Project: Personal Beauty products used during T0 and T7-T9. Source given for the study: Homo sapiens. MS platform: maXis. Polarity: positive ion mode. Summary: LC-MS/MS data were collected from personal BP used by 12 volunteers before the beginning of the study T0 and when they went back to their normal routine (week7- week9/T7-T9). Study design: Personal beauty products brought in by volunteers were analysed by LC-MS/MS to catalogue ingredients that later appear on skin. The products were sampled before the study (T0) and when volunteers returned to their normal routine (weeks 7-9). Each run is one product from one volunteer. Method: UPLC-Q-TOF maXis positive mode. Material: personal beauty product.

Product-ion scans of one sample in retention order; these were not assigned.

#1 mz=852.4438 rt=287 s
> 163.0597 | 46
> 198.0813 | 30
> 325.1136 | 100
> 405.6978 | 23
> 464.2931 | 22
> 488.1785 | 24
> 511.3073 | 22
> 643.1883 | 21
> 695.3490 | 34
> 807.9930 | 32

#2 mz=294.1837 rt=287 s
> 105.0682 | 46
> 145.0477 | 37
> 157.0443 | 79
> 171.1338 | 76
> 203.0954 | 48
> 209.2155 | 40
> 230.1569 | 40
> 233.1331 | 100
> 234.1347 | 47
> 294.1880 | 69

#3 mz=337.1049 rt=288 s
> 97.0281 | 46
> 109.0317 | 38
> 145.0477 | 94
> 150.0681 | 43
> 163.0627 | 33
> 219.8958 | 42
> 275.1511 | 46
> 313.1130 | 33
> 319.2852 | 41
> 337.0999 | 100

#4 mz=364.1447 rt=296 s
> 154.9288 | 64
> 156.9770 | 34
> 163.0575 | 35
> 178.9664 | 35
> 197.2372 | 35
> 235.0016 | 33
> 323.1273 | 34
> 341.1305 | 100
> 359.1439 | 75
> 360.1417 | 56

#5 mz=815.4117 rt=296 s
> 91.0467 | 55
> 127.0338 | 45
> 306.1099 | 41
> 406.2384 | 48
> 407.2287 | 49
> 485.2047 | 45
> 533.2864 | 100
> 533.3302 | 43
> 575.2780 | 56
> 685.2578 | 55

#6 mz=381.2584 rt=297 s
> 85.0280 | 25
> 97.0265 | 29
> 127.0386 | 30
> 144.8512 | 13
> 145.0494 | 100
> 163.0593 | 50
> 164.0667 | 22
> 172.9407 | 19
> 341.1338 | 15
> 359.1419 | 15

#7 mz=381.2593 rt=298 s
> 85.0269 | 49
> 97.0252 | 29
> 127.0375 | 58
> 136.9281 | 30
> 145.0492 | 59
> 163.0584 | 100
> 205.0209 | 41
> 341.1245 | 48
> 361.2386 | 31
> 364.1473 | 34

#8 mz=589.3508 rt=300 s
> 110.0302 | 12
> 120.9569 | 14
> 267.0982 | 12
> 285.1920 | 13
> 286.1774 | 12
> 289.1449 | 100
> 291.1320 | 12
> 306.1673 | 17
> 341.1396 | 28
> 510.3239 | 13

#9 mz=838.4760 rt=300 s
> 113.1318 | 11
> 120.9550 | 32
> 174.9754 | 11
> 289.1428 | 100
> 290.1487 | 20
> 306.1742 | 12
> 307.1563 | 17
> 311.1296 | 31
> 323.1147 | 11
> 527.3269 | 16

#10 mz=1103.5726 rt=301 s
> 190.9534 | 48
> 254.9438 | 24
> 324.1186 | 32
> 341.1292 | 100
> 359.1422 | 26
> 439.0974 | 36
> 509.3125 | 30
> 533.2903 | 34
> 607.2919 | 23
> 775.4618 | 23

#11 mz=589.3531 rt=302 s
> 120.9569 | 13
> 191.0845 | 8
> 256.9362 | 9
> 289.1428 | 100
> 290.1483 | 21
> 291.1407 | 11
> 323.1218 | 8
> 327.1114 | 12
> 349.0479 | 10
> 509.3119 | 15

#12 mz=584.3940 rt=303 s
> 99.0455 | 19
> 127.0426 | 13
> 284.1895 | 100
> 284.2315 | 15
> 284.2371 | 17
> 285.1876 | 24
> 286.1797 | 14
> 301.2179 | 14
> 357.1015 | 12
> 523.2579 | 14

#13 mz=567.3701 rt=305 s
> 85.0262 | 20
> 114.0917 | 29
> 120.9596 | 25
> 221.1443 | 23
> 237.1242 | 23
> 268.0055 | 22
> 283.7310 | 26
> 284.1890 | 100
> 285.1889 | 27
> 286.1914 | 25

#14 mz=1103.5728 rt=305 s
> 208.9622 | 32
> 270.9083 | 30
> 305.1099 | 32
> 323.1201 | 69
> 341.1294 | 100
> 359.1372 | 69
> 422.0936 | 34
> 533.2897 | 40
> 607.2784 | 33
> 757.4735 | 33

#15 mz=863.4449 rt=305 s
> 145.0494 | 77
> 163.0587 | 72
> 169.1991 | 23
> 289.1007 | 26
> 311.1230 | 100
> 312.1274 | 29
> 325.1122 | 62
> 377.2860 | 32
> 594.3096 | 33
> 599.2559 | 28

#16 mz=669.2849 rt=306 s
> 83.0652 | 28
> 211.9307 | 100
> 229.9425 | 42
> 259.1396 | 25
> 277.1427 | 23
> 357.1092 | 28
> 380.1166 | 47
> 403.1357 | 36
> 405.1247 | 25
> 525.2656 | 25

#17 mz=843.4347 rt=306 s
> 142.9339 | 8
> 276.8747 | 6
> 289.1404 | 17
> 290.1490 | 7
> 291.1435 | 9
> 307.1574 | 6
> 311.1249 | 100
> 312.1295 | 11
> 313.1264 | 8
> 321.0757 | 6

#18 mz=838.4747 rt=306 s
> 120.9587 | 37
> 163.0091 | 17
> 289.1435 | 100
> 306.1721 | 25
> 307.1552 | 20
> 311.1253 | 21
> 341.1313 | 21
> 349.2544 | 26
> 555.3094 | 20
> 556.2969 | 19

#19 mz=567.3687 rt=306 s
> 85.0260 | 25
> 89.0620 | 26
> 109.0253 | 23
> 137.1282 | 28
> 145.0480 | 62
> 163.0561 | 59
> 205.0750 | 40
> 221.8662 | 29
> 223.1027 | 27
> 284.1885 | 100

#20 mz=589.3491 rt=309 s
> 120.9539 | 31
> 286.1819 | 47
> 289.1422 | 100
> 291.1425 | 26
> 306.1701 | 34
> 307.1512 | 50
> 307.1793 | 28
> 341.1325 | 28
> 342.1297 | 25
> 421.0885 | 25

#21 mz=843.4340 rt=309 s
> 120.9568 | 10
> 289.1434 | 16
> 290.1474 | 9
> 291.1493 | 7
> 307.1631 | 8
> 311.1252 | 100
> 312.1288 | 24
> 577.2755 | 9
> 578.2817 | 9
> 579.2800 | 9

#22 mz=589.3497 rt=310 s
> 120.9549 | 15
> 143.0932 | 12
> 174.9807 | 19
> 249.1383 | 13
> 289.0399 | 13
> 289.1428 | 100
> 290.1407 | 23
> 291.1393 | 14
> 308.1714 | 19
> 352.9850 | 14

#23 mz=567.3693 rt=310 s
> 150.0412 | 17
> 161.0581 | 14
> 164.0668 | 12
> 190.9473 | 15
> 203.0531 | 19
> 207.1700 | 14
> 261.0893 | 14
> 284.1897 | 100
> 285.1896 | 12
> 311.8791 | 17

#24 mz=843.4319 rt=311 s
> 93.9239 | 7
> 100.0413 | 7
> 289.1445 | 14
> 290.1547 | 20
> 292.1390 | 9
> 311.1249 | 100
> 312.1288 | 14
> 329.1338 | 9
> 341.1301 | 10
> 577.2695 | 13

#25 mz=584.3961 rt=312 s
> 113.1488 | 38
> 190.9528 | 28
> 198.9353 | 26
> 283.0785 | 25
> 284.1881 | 100
> 284.2303 | 30
> 285.1829 | 25
> 286.1777 | 27
> 301.2154 | 27
> 523.2173 | 25

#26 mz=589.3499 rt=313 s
> 120.9580 | 18
> 190.9516 | 39
> 289.1427 | 100
> 290.1441 | 34
> 291.1469 | 20
> 306.1713 | 16
> 307.1782 | 14
> 421.0924 | 12
> 439.1100 | 22
> 555.2843 | 13

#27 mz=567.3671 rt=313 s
> 85.0298 | 16
> 85.0647 | 18
> 273.1854 | 16
> 284.1869 | 100
> 285.1962 | 17
> 285.2297 | 14
> 287.1911 | 19
> 301.2169 | 20
> 359.0464 | 25
> 505.2706 | 15

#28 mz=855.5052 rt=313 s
> 120.9543 | 43
> 190.9540 | 42
> 289.1425 | 100
> 290.1483 | 55
> 306.1669 | 86
> 323.1095 | 44
> 341.1317 | 71
> 572.3218 | 55
> 588.2853 | 40
> 625.2988 | 63

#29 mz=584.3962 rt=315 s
> 141.0529 | 27
> 275.1440 | 23
> 284.1858 | 100
> 284.2301 | 16
> 285.1827 | 24
> 286.1864 | 23
> 289.1445 | 20
> 301.2234 | 27
> 302.2159 | 16
> 336.9279 | 30

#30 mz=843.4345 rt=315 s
> 183.1713 | 6
> 210.1795 | 7
> 289.1435 | 15
> 291.1410 | 8
> 292.1371 | 6
> 306.1696 | 6
> 311.1248 | 100
> 311.1876 | 8
> 312.1257 | 16
> 313.1187 | 8

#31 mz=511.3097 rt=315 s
> 85.0277 | 57
> 86.0337 | 17
> 91.0390 | 17
> 97.0254 | 26
> 103.0502 | 14
> 127.0359 | 21
> 145.0485 | 73
> 147.0343 | 15
> 163.0588 | 100
> 164.0633 | 13

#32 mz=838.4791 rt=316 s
> 120.9562 | 31
> 127.0359 | 20
> 289.1440 | 100
> 290.1445 | 38
> 291.1395 | 19
> 306.1664 | 39
> 307.1587 | 25
> 421.0924 | 23
> 439.1168 | 21
> 555.2990 | 37

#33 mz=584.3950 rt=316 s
> 120.9924 | 23
> 162.0586 | 29
> 208.9621 | 23
> 223.0878 | 30
> 223.9111 | 34
> 284.1904 | 100
> 284.2368 | 23
> 285.1827 | 42
> 287.1973 | 25
> 301.2202 | 28

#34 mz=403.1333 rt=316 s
> 136.0710 | 36
> 154.9781 | 48
> 157.0490 | 41
> 231.9454 | 36
> 300.1561 | 42
> 341.1296 | 100
> 341.1779 | 40
> 359.1419 | 40
> 380.1141 | 54
> 398.1310 | 52

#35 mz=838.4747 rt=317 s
> 120.9575 | 24
> 190.9516 | 19
> 289.1433 | 100
> 290.1469 | 15
> 305.1154 | 16
> 306.1664 | 27
> 311.1229 | 58
> 323.1215 | 18
> 341.1288 | 29
> 359.1432 | 16

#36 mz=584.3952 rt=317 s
> 219.0148 | 33
> 273.0506 | 32
> 284.1882 | 100
> 285.1919 | 86
> 291.1967 | 41
> 292.2357 | 39
> 301.2182 | 42
> 316.2192 | 38
> 337.0958 | 34
> 355.1169 | 37

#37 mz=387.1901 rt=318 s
> 136.9233 | 44
> 175.0121 | 82
> 199.1690 | 91
> 227.0484 | 47
> 275.0695 | 48
> 293.2186 | 50
> 331.1329 | 79
> 332.1356 | 63
> 341.1273 | 100
> 359.1344 | 53

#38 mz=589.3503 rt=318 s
> 120.9521 | 48
> 138.9476 | 32
> 190.9543 | 39
> 271.1715 | 41
> 287.1096 | 39
> 289.1441 | 100
> 290.1470 | 38
> 307.1649 | 67
> 308.1659 | 36
> 327.2731 | 48

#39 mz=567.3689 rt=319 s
> 208.9620 | 58
> 219.0883 | 43
> 281.9488 | 27
> 284.1876 | 100
> 285.1926 | 58
> 286.1903 | 61
> 287.1971 | 32
> 301.2177 | 50
> 304.2374 | 30
> 414.3151 | 46

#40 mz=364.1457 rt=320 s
> 115.0706 | 26
> 129.0538 | 29
> 154.9267 | 53
> 170.0535 | 27
> 172.9417 | 29
> 179.9808 | 36
> 305.1121 | 33
> 341.1294 | 100
> 343.1247 | 42
> 343.1601 | 29

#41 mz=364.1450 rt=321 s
> 136.9222 | 80
> 154.9337 | 48
> 161.9752 | 38
> 172.9427 | 31
> 261.1824 | 29
> 305.1111 | 70
> 341.1292 | 100
> 342.1374 | 40
> 359.1443 | 58
> 364.1411 | 27

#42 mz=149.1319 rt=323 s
> 107.0848 | 9
> 149.1326 | 100

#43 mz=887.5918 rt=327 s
> 85.0262 | 43
> 97.0280 | 43
> 98.9585 | 42
> 115.0386 | 60
> 127.0493 | 44
> 145.0499 | 66
> 163.0605 | 100
> 349.2652 | 75
> 620.2783 | 51
> 885.4315 | 55

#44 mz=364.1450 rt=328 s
> 97.0299 | 30
> 136.9209 | 41
> 145.0475 | 57
> 154.9352 | 49
> 163.0562 | 66
> 190.9558 | 38
> 341.1312 | 64
> 359.1413 | 100
> 360.1418 | 30
> 364.1476 | 31

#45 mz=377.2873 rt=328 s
> 85.0274 | 57
> 101.0220 | 20
> 109.0284 | 24
> 127.0381 | 27
> 128.0417 | 24
> 145.0495 | 100
> 164.0667 | 26
> 319.2740 | 28
> 358.3349 | 22
> 359.1331 | 29

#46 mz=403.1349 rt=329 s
> 114.9651 | 48
> 163.0649 | 52
> 171.1427 | 50
> 211.9253 | 44
> 213.9226 | 56
> 229.9445 | 86
> 277.1493 | 44
> 325.2337 | 47
> 341.1291 | 100
> 375.1306 | 41

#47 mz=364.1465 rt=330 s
> 136.9194 | 35
> 154.9314 | 29
> 172.9459 | 17
> 182.1771 | 19
> 190.9503 | 17
> 307.1469 | 19
> 323.1162 | 29
> 341.1293 | 100
> 343.1363 | 18
> 359.1491 | 27

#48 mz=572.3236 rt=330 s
> 85.0298 | 13
> 145.0486 | 19
> 264.1433 | 11
> 289.1426 | 100
> 290.1509 | 25
> 293.1438 | 16
> 306.1617 | 12
> 307.1731 | 27
> 311.1246 | 17
> 509.3095 | 13

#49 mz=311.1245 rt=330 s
> 97.1024 | 36
> 99.0436 | 29
> 99.1128 | 33
> 111.9024 | 32
> 179.0432 | 35
> 261.0208 | 34
> 295.2272 | 56
> 298.1447 | 30
> 309.1500 | 37
> 311.1275 | 100

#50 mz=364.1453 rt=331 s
> 145.0494 | 25
> 154.9342 | 39
> 156.9320 | 23
> 196.9745 | 25
> 233.0822 | 25
> 253.2120 | 25
> 341.1277 | 100
> 342.1433 | 47
> 359.1392 | 38
> 360.1381 | 25

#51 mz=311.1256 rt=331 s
> 142.9390 | 34
> 143.1170 | 23
> 160.9445 | 30
> 168.0735 | 27
> 193.0960 | 22
> 277.8713 | 21
> 293.1643 | 31
> 299.1583 | 22
> 309.2060 | 20
> 311.1241 | 100

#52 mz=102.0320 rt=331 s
> 97.0260 | 100

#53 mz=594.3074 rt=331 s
> 85.0280 | 26
> 163.0599 | 37
> 194.9514 | 25
> 291.1595 | 42
> 292.1441 | 36
> 292.8819 | 24
> 311.1278 | 100
> 312.1305 | 40
> 327.1044 | 24
> 330.1388 | 24

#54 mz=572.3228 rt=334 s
> 120.9570 | 31
> 210.8863 | 16
> 277.1096 | 14
> 289.1435 | 100
> 289.2055 | 21
> 290.1477 | 18
> 291.1496 | 16
> 307.1539 | 26
> 311.1141 | 14
> 549.2764 | 21

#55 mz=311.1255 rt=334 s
> 142.9398 | 35
> 155.0276 | 22
> 180.9904 | 22
> 219.0208 | 21
> 231.8668 | 18
> 238.9829 | 26
> 259.1366 | 23
> 289.1886 | 21
> 298.1482 | 20
> 311.1227 | 100

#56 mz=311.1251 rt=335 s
> 109.0647 | 25
> 135.0895 | 26
> 142.9389 | 72
> 144.9373 | 27
> 219.0178 | 25
> 232.1908 | 26
> 235.1476 | 25
> 250.1465 | 28
> 289.1528 | 33
> 311.1257 | 100

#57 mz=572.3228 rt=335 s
> 120.9565 | 50
> 122.9508 | 26
> 136.9187 | 25
> 273.1165 | 27
> 289.1438 | 100
> 291.1323 | 51
> 324.8825 | 21
> 341.1229 | 20
> 449.2563 | 20
> 530.3259 | 20

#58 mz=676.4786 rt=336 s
> 229.1962 | 44
> 235.1659 | 21
> 243.2584 | 25
> 261.1805 | 30
> 357.2786 | 100
> 358.2781 | 53
> 375.2868 | 35
> 410.3229 | 60
> 410.3813 | 21
> 509.1436 | 22

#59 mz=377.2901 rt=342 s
> 80.1043 | 16
> 85.0274 | 76
> 91.0372 | 27
> 97.0287 | 20
> 100.0573 | 14
> 109.0283 | 29
> 127.0385 | 32
> 145.0491 | 100
> 163.0642 | 56
> 345.1630 | 16

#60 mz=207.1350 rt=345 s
> 100.0931 | 22
> 125.0363 | 27
> 135.1197 | 20
> 148.0487 | 40
> 160.0104 | 30
> 171.1417 | 34
> 191.1811 | 38
> 199.0645 | 27
> 203.0617 | 24
> 207.1376 | 100

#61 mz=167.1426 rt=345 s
> 81.0716 | 25
> 93.0667 | 23
> 107.0491 | 49
> 111.8584 | 21
> 123.1164 | 29
> 149.0834 | 22
> 149.1302 | 39
> 150.1314 | 22
> 151.0066 | 30
> 167.1409 | 100

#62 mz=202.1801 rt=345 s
> 97.0692 | 48
> 116.0003 | 40
> 122.0182 | 51
> 134.1187 | 52
> 143.9937 | 51
> 168.1485 | 100
> 169.1114 | 46
> 182.1613 | 43
> 185.1582 | 97
> 202.1826 | 93

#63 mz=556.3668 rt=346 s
> 86.0319 | 15
> 127.0359 | 41
> 145.0491 | 75
> 163.0593 | 100
> 164.0619 | 17
> 196.0967 | 15
> 313.2112 | 15
> 325.1094 | 18
> 341.2663 | 15
> 377.2946 | 25

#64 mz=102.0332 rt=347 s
> 79.0049 | 49
> 79.0182 | 59
> 80.0331 | 59
> 86.8841 | 33
> 88.0243 | 88
> 97.0260 | 100

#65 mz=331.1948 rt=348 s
> 105.0689 | 37
> 141.1545 | 32
> 143.1050 | 28
> 149.0589 | 51
> 183.0449 | 35
> 185.0190 | 34
> 272.2235 | 34
> 310.6759 | 32
> 313.1819 | 45
> 331.1927 | 100

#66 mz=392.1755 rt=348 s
> 112.1233 | 32
> 136.9224 | 24
> 154.9323 | 43
> 157.1138 | 25
> 178.9528 | 27
> 351.1476 | 29
> 369.1612 | 100
> 372.1487 | 36
> 387.1720 | 62
> 392.1717 | 34

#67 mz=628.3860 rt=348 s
> 120.9580 | 20
> 312.2617 | 9
> 314.2357 | 12
> 317.1742 | 100
> 318.1762 | 28
> 319.1792 | 18
> 320.1698 | 19
> 336.1767 | 11
> 339.1650 | 12
> 547.4654 | 16

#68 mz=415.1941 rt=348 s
> 154.9311 | 37
> 172.9426 | 44
> 175.0122 | 36
> 208.9650 | 34
> 303.0775 | 36
> 351.1540 | 37
> 369.1596 | 100
> 370.1724 | 44
> 387.1794 | 54
> 388.1678 | 37

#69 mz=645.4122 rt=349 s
> 120.9581 | 36
> 317.1743 | 100
> 318.1791 | 38
> 319.1778 | 23
> 334.1989 | 24
> 369.1622 | 38
> 370.1685 | 22
> 389.1594 | 22
> 467.1281 | 24
> 639.0343 | 23

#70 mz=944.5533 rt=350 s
> 197.2220 | 20
> 317.1699 | 17
> 318.1889 | 18
> 334.1912 | 14
> 339.1559 | 100
> 355.1334 | 14
> 358.1655 | 13
> 613.3667 | 13
> 633.3486 | 18
> 942.6705 | 20

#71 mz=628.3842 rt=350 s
> 120.9557 | 14
> 138.9664 | 5
> 156.9245 | 5
> 190.9509 | 7
> 208.9639 | 7
> 313.2180 | 6
> 314.2251 | 5
> 317.1757 | 100
> 318.1788 | 24
> 320.1769 | 5

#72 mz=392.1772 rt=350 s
> 101.0200 | 25
> 136.9185 | 30
> 149.0215 | 36
> 156.9394 | 25
> 167.0364 | 33
> 190.9472 | 24
> 192.8695 | 31
> 369.1592 | 100
> 370.1765 | 44
> 387.1717 | 61

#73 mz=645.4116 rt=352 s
> 120.9542 | 31
> 138.9196 | 14
> 208.9614 | 13
> 317.1735 | 100
> 318.1764 | 15
> 319.1711 | 13
> 333.1466 | 13
> 335.2116 | 13
> 369.1590 | 26
> 467.1389 | 14

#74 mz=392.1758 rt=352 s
> 136.9281 | 65
> 154.9319 | 46
> 172.9377 | 48
> 208.9570 | 47
> 270.1840 | 54
> 333.1461 | 52
> 369.1643 | 99
> 370.1658 | 88
> 374.1611 | 48
> 387.1688 | 100

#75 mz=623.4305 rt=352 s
> 149.0614 | 20
> 197.2286 | 20
> 229.9244 | 21
> 312.2199 | 100
> 312.2759 | 23
> 313.2227 | 21
> 314.2111 | 19
> 317.1853 | 19
> 372.0223 | 20
> 558.0286 | 18

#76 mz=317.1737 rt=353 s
> 120.9572 | 100
> 122.9597 | 43
> 133.0913 | 50
> 181.1536 | 53
> 188.1146 | 46
> 192.1414 | 40
> 253.2753 | 40
> 289.8583 | 41
> 299.2717 | 44
> 315.1929 | 63

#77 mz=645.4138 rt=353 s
> 120.9561 | 44
> 136.9187 | 16
> 190.9527 | 30
> 197.2173 | 19
> 208.9668 | 29
> 317.0471 | 23
> 317.1740 | 100
> 318.1786 | 22
> 351.1447 | 16
> 369.1655 | 26

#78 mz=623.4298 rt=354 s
> 223.9766 | 27
> 274.9297 | 33
> 293.1984 | 32
> 303.1706 | 25
> 312.2175 | 100
> 313.2263 | 37
> 316.9480 | 26
> 369.1595 | 24
> 394.9774 | 30
> 519.9935 | 29

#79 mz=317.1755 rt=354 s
> 92.9151 | 25
> 102.0898 | 30
> 106.0873 | 37
> 120.9549 | 100
> 138.9617 | 23
> 149.0565 | 44
> 149.0807 | 32
> 150.0606 | 33
> 256.2675 | 23
> 298.3163 | 26

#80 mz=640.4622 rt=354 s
> 163.1106 | 15
> 268.1617 | 11
> 310.7425 | 11
> 312.2222 | 100
> 313.2251 | 24
> 314.2094 | 16
> 329.2346 | 13
> 329.2563 | 15
> 333.1400 | 12
> 597.8867 | 11

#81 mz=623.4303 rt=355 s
> 190.9525 | 16
> 197.2341 | 25
> 244.9293 | 19
> 254.9199 | 19
> 312.2200 | 100
> 313.2176 | 16
> 327.2589 | 16
> 331.9545 | 17
> 369.1633 | 24
> 393.9706 | 16

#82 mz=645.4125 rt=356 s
> 120.9574 | 60
> 197.2257 | 27
> 272.9193 | 28
> 317.1733 | 100
> 317.2049 | 36
> 318.1806 | 61
> 319.1772 | 45
> 334.1422 | 27
> 369.1628 | 30
> 387.1707 | 27

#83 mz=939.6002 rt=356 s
> 120.9565 | 30
> 317.1742 | 100
> 334.1993 | 95
> 339.1565 | 78
> 355.1283 | 65
> 369.1611 | 69
> 387.1689 | 66
> 611.3491 | 37
> 646.3523 | 31
> 662.3605 | 52

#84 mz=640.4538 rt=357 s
> 293.0996 | 33
> 312.2177 | 100
> 313.2252 | 19
> 313.9467 | 16
> 314.2110 | 27
> 317.1710 | 19
> 329.2508 | 18
> 331.2197 | 16
> 340.1616 | 22
> 369.1748 | 19

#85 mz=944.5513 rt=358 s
> 155.1811 | 16
> 311.2718 | 9
> 317.1758 | 22
> 339.1562 | 100
> 340.1593 | 10
> 341.1541 | 10
> 355.1310 | 11
> 369.1518 | 9
> 633.3486 | 17
> 633.4081 | 9

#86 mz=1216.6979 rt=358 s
> 190.9536 | 27
> 270.9052 | 26
> 351.1505 | 100
> 369.1636 | 63
> 370.1623 | 29
> 387.1711 | 32
> 449.1077 | 25
> 565.3264 | 24
> 566.3975 | 25
> 923.5498 | 29

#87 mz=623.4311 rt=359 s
> 133.0821 | 15
> 227.8941 | 15
> 270.9196 | 20
> 290.9322 | 14
> 312.2168 | 100
> 312.6729 | 14
> 314.2181 | 14
> 327.2734 | 18
> 330.2363 | 18
> 362.9711 | 15

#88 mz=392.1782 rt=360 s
> 136.9221 | 27
> 149.0225 | 26
> 154.9289 | 36
> 172.9459 | 27
> 208.9632 | 21
> 351.1446 | 27
> 369.1612 | 100
> 370.1633 | 32
> 387.1689 | 69
> 388.1703 | 26

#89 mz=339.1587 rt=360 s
> 114.0917 | 46
> 137.0467 | 29
> 142.9386 | 66
> 251.1945 | 48
> 281.9990 | 38
> 299.0687 | 46
> 337.2711 | 35
> 339.1573 | 100

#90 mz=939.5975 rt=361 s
> 190.9546 | 22
> 317.1753 | 100
> 318.1701 | 29
> 339.1136 | 18
> 339.1563 | 28
> 351.1445 | 20
> 611.3479 | 18
> 644.3445 | 18
> 649.3108 | 22
> 650.2881 | 17

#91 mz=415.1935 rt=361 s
> 97.0965 | 31
> 133.1027 | 41
> 136.9178 | 54
> 154.9441 | 33
> 190.9472 | 43
> 351.1520 | 43
> 369.1593 | 100
> 370.1687 | 37
> 371.1470 | 34
> 387.1699 | 85

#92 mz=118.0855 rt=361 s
> 103.9542 | 15
> 118.0858 | 100

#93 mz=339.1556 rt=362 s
> 138.9359 | 20
> 142.9362 | 39
> 227.0454 | 15
> 228.9155 | 5
> 250.0991 | 48
> 255.2310 | 28
> 262.1341 | 28
> 337.1212 | 48
> 339.1562 | 100

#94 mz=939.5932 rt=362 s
> 120.9566 | 46
> 317.1729 | 100
> 333.1349 | 22
> 334.2016 | 30
> 339.1560 | 66
> 369.1523 | 23
> 449.1163 | 43
> 611.3469 | 33
> 628.3970 | 18
> 716.7834 | 21

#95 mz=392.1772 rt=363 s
> 127.0368 | 50
> 136.9205 | 33
> 145.0490 | 62
> 154.9297 | 27
> 190.9637 | 24
> 205.0685 | 26
> 351.1529 | 28
> 369.1599 | 100
> 371.1548 | 19
> 387.1656 | 32

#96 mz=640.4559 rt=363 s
> 190.9527 | 39
> 293.2153 | 29
> 312.2153 | 100
> 313.2219 | 32
> 329.2435 | 40
> 330.2471 | 38
> 419.1162 | 39
> 513.1752 | 46
> 562.4467 | 30
> 623.4758 | 28

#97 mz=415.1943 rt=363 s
> 139.1188 | 27
> 172.9418 | 29
> 213.9692 | 27
> 333.1545 | 33
> 367.8810 | 26
> 369.1578 | 100
> 373.2386 | 35
> 387.1755 | 36
> 392.1671 | 34
> 413.2429 | 40

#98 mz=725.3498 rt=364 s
> 113.9580 | 43
> 193.9173 | 100
> 211.9268 | 42
> 228.9306 | 45
> 288.1650 | 42
> 316.1804 | 50
> 325.1118 | 50
> 385.1319 | 45
> 427.1600 | 63
> 431.1754 | 46

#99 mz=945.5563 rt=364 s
> 145.0450 | 18
> 145.0810 | 17
> 339.1544 | 100
> 340.1631 | 23
> 341.1526 | 18
> 357.1692 | 20
> 633.3445 | 17
> 649.3101 | 25
> 650.3875 | 20
> 685.3453 | 14

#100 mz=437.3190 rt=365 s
> 145.0487 | 52
> 163.0573 | 42
> 223.0878 | 21
> 247.1371 | 22
> 267.7874 | 26
> 268.7089 | 23
> 396.2678 | 42
> 399.2693 | 100
> 435.3922 | 32
> 437.3149 | 24
